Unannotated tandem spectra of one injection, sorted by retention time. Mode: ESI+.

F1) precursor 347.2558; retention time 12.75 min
LARGE, >20%	331.187, 302.176, 301.163, 291.152, 289.141, 287.114, 277.135, 273.154, 257.072, 251.130, 247.193, 245.145, 240.172, 232.134, 213.013, 205.162, 202.135, 173.077, 169.024, 151.071, 135.083, 123.039

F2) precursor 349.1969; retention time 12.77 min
LARGE, >20%	347.206, 331.163, 291.161, 290.219, 276.179, 275.136, 237.120, 233.112, 225.093, 223.028, 221.157, 221.121, 210.122, 201.129, 197.888, 190.060, 177.087, 169.087, 163.072, 136.089, 128.958, 121.065

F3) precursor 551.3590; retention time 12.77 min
LARGE, >20%	551.360, 549.360, 282.315, 254.283
SMALL, <20%	549.615, 548.836, 548.358, 531.270, 509.559, 508.540, 492.553, 483.340, 464.526, 423.233, 361.279, 341.157, 329.199, 294.175, 284.292, 270.281, 192.145, 125.105

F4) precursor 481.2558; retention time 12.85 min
LARGE, >20%	479.380, 479.283, 461.192, 425.092, 419.325, 358.784, 318.936, 301.148, 277.145, 254.277, 249.104, 234.179, 205.096, 191.062, 186.066, 181.083, 175.114, 158.869, 139.117, 123.079, 123.041, 111.117

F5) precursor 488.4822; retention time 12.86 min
LARGE, >20%	488.482, 486.318, 485.394, 432.349, 432.302, 431.305, 431.258, 430.379, 429.297, 427.348, 409.237, 401.344, 331.207, 327.137, 289.129, 277.182, 262.086, 239.086, 226.948, 223.053, 205.080, 147.000

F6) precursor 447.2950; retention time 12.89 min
LARGE, >20%	447.291, 445.364, 445.328
SMALL, <20%	445.274, 445.238, 445.227, 399.234, 389.305, 389.240, 377.290, 377.194, 359.302, 350.196, 293.182, 277.148, 271.098, 262.200, 247.171, 247.133, 235.135, 174.941, 149.066

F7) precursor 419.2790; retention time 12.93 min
LARGE, >20%	419.273, 417.293, 417.262
SMALL, <20%	371.235, 363.245, 350.153, 349.219, 322.141, 313.196, 307.679, 251.159, 249.157, 227.102, 212.117, 195.104, 193.118, 165.063, 147.006, 142.063, 140.084, 132.077, 123.082

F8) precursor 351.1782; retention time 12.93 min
LARGE, >20%	349.183, 309.154, 308.112, 303.206, 293.140, 289.139, 275.162, 237.144, 237.117, 233.116, 227.090, 221.083, 207.066, 196.990, 193.082, 185.129, 179.102, 173.054, 123.084, 122.064, 121.098, 109.098

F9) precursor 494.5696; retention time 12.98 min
LARGE, >20%	494.562, 492.333, 226.951
SMALL, <20%	492.416, 492.263, 491.332, 491.277, 478.496, 456.349, 436.281, 431.336, 427.339, 377.275, 367.185, 362.922, 293.148, 281.038, 254.288, 252.130, 237.107, 161.133, 158.963

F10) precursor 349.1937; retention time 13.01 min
LARGE, >20%	347.191, 341.867, 331.169, 303.149, 301.148, 293.217, 293.104, 290.161, 289.179, 273.155, 248.230, 245.114, 243.058, 237.107, 235.088, 206.084, 175.112, 136.936, 123.042, 121.100, 115.081, 70.085

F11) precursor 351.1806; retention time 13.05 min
LARGE, >20%	349.188, 349.141, 275.265, 248.129, 224.128, 221.111, 213.128, 196.143, 185.130, 175.035, 137.133, 123.045, 121.056, 107.086, 104.083
SMALL, <20%	349.015, 295.146, 287.129, 219.129, 219.032, 173.055, 122.034

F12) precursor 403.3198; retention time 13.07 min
LARGE, >20%	403.316, 401.283, 345.253, 343.230, 343.200, 343.148, 341.308, 334.282, 333.212, 332.210, 317.215, 291.189, 261.141, 257.072, 231.101, 229.109, 219.140, 205.080, 195.061, 138.098, 132.991, 129.052

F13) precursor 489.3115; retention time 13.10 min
LARGE, >20%	487.412, 487.302, 471.288, 429.334, 425.281, 401.202, 349.199, 347.301, 321.142, 289.209, 281.085, 277.178, 265.102, 261.150, 259.115, 239.118, 192.076, 177.088, 167.014, 158.965, 149.061, 97.100

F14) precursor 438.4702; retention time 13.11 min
LARGE, >20%	438.469, 436.223, 435.206, 418.080, 394.355, 308.152, 307.164, 295.224, 271.105, 263.123, 256.265, 251.127, 237.143, 233.121, 233.081, 186.184, 177.122, 158.155, 154.164, 140.039, 137.052, 109.108

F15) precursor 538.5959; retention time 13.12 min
LARGE, >20%	538.589, 536.607
SMALL, <20%	520.577, 499.296, 496.262, 475.220, 383.247, 286.309, 285.300, 282.310, 266.982, 256.263, 256.194, 254.282, 238.258, 226.971, 203.103, 193.200, 177.132, 174.938, 158.965, 139.107

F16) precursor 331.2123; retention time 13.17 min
LARGE, >20%	329.169, 320.071, 307.981, 275.124, 268.258, 262.103, 261.140, 261.067, 249.109, 240.042, 236.120, 235.128, 204.151, 199.169, 184.108, 177.101, 151.864, 123.079, 114.054, 111.008, 109.099
SMALL, <20%	268.310

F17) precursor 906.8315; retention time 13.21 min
LARGE, >20%	566.889, 498.905, 430.914, 362.927, 226.951
SMALL, <20%	838.833, 770.892, 770.844, 703.092, 702.857, 670.933, 634.872, 514.895, 499.912, 429.128, 242.919, 235.131, 174.941, 174.126, 158.967, 149.044, 123.117

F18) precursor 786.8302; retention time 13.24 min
LARGE, >20%	784.472, 698.835, 666.764, 650.876, 620.256, 590.141, 519.235, 449.261, 444.855, 430.906, 419.217, 417.836, 401.226, 292.913, 256.961, 242.925, 227.956, 226.954, 220.934, 174.930, 157.124, 122.923

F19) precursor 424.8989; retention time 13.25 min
LARGE, >20%	366.201, 362.885, 335.187, 317.250, 315.781, 288.921, 267.900, 222.939, 220.936, 214.916, 193.045
SMALL, <20%	410.287, 352.338, 350.845, 338.888, 282.901, 268.927, 237.100, 232.923, 171.059, 153.130, 90.977

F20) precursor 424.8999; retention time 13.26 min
LARGE, >20%	400.825, 336.110, 311.179, 293.122, 288.918, 287.857, 272.110, 267.119, 241.946, 233.133, 232.930, 222.892, 221.969, 214.918, 203.050, 195.039, 195.020, 163.049, 158.968, 158.930, 143.006, 111.124

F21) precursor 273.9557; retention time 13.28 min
LARGE, >20%	269.878, 245.080, 232.918, 227.068, 222.164, 212.917, 196.144, 194.944, 185.923, 183.979, 169.923, 167.048, 161.100, 158.927, 156.120, 140.918, 139.917, 128.899, 115.009, 109.041, 107.092, 74.086

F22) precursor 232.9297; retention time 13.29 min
LARGE, >20%	220.866, 216.967, 193.090, 192.877, 189.882, 188.870, 181.869, 176.938, 168.921, 165.990, 161.027, 158.930, 151.115, 142.944, 140.917, 140.011, 139.002, 130.926, 116.893, 111.050, 98.975, 95.937

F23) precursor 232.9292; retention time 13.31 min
LARGE, >20%	209.003, 204.931, 203.066, 200.922, 194.952, 188.859, 188.020, 179.877, 176.936, 164.910, 158.931, 141.072, 140.917, 139.904, 135.048, 131.955, 123.081, 122.973, 115.920, 114.925, 96.930, 75.892

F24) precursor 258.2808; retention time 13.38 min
LARGE, >20%	236.947, 213.929, 205.111, 205.014, 199.028, 195.144, 186.928, 180.912, 165.902, 160.913, 158.925, 157.913, 157.019, 156.959, 156.889, 152.962, 151.078, 140.923, 136.926, 131.919, 109.100, 95.920

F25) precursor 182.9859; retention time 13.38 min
LARGE, >20%	181.112, 174.899, 169.073, 156.971, 148.961, 140.950, 138.967, 134.945, 126.967, 125.980, 117.980, 116.970, 116.933, 115.964, 113.978, 100.977, 100.933, 99.975, 98.961, 97.997, 97.966, 91.055

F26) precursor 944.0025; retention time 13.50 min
LARGE, >20%	943.995, 877.536, 843.135, 835.570, 830.056, 816.584, 789.440, 778.534, 774.302, 742.822, 741.299, 672.732, 553.267, 183.099, 146.998, 129.059
SMALL, <20%	844.604, 831.674, 820.565, 785.120

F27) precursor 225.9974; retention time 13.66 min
LARGE, >20%	187.151, 185.014, 184.970, 184.097, 182.898, 174.983, 166.959, 160.905, 156.976, 151.923, 150.973, 150.897, 147.914, 138.968, 128.946, 124.994, 124.081, 122.972, 120.953, 119.961, 105.073, 100.928

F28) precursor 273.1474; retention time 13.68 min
LARGE, >20%	260.938, 252.953, 234.952, 208.951, 203.856, 200.942, 198.975, 198.930, 196.891, 194.877, 191.941, 179.885, 178.917, 176.090, 170.895, 169.034, 163.901, 161.092, 134.947, 133.044, 117.069, 102.901

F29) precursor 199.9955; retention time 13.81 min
LARGE, >20%	192.979, 176.979, 175.969, 174.976, 158.965, 157.962, 156.986, 156.961, 150.954, 148.957, 140.958, 138.956, 134.942, 128.950, 122.947, 120.971, 120.950, 119.992, 117.932, 114.957, 106.993, 96.937

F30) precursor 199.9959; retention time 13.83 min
LARGE, >20%	193.004, 191.004, 176.977, 175.977, 174.976, 169.075, 158.964, 157.963, 156.972, 152.952, 141.946, 140.958, 138.951, 128.054, 122.946, 120.956, 101.949, 94.007, 58.895
SMALL, <20%	139.886, 128.956, 120.936

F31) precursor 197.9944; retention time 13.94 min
LARGE, >20%	176.979, 176.961, 175.975, 174.975, 158.998, 156.977, 156.959, 150.914, 148.945, 140.953, 139.952, 138.959, 135.922, 132.963, 122.948, 121.956, 120.952, 116.979, 106.991, 100.956, 96.938
SMALL, <20%	141.032

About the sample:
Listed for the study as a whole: Acropora, Porites
Instrument: maXis
Preparation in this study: Tissue discs extracted in 70% methanol/30% water; Bruker maXis qTOF, water-acetonitrile gradient with 0.1% formic acid, 0.5 ml/min, positive mode data-dependent MS/MS.
Sample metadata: method: maXis qTOF positive mode; material: coral or algae tissue disc; transect sample: B; extract: 70% methanol; setting: Malden island
Data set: Southern Line Islands Coral Interactions metabolome
Accession: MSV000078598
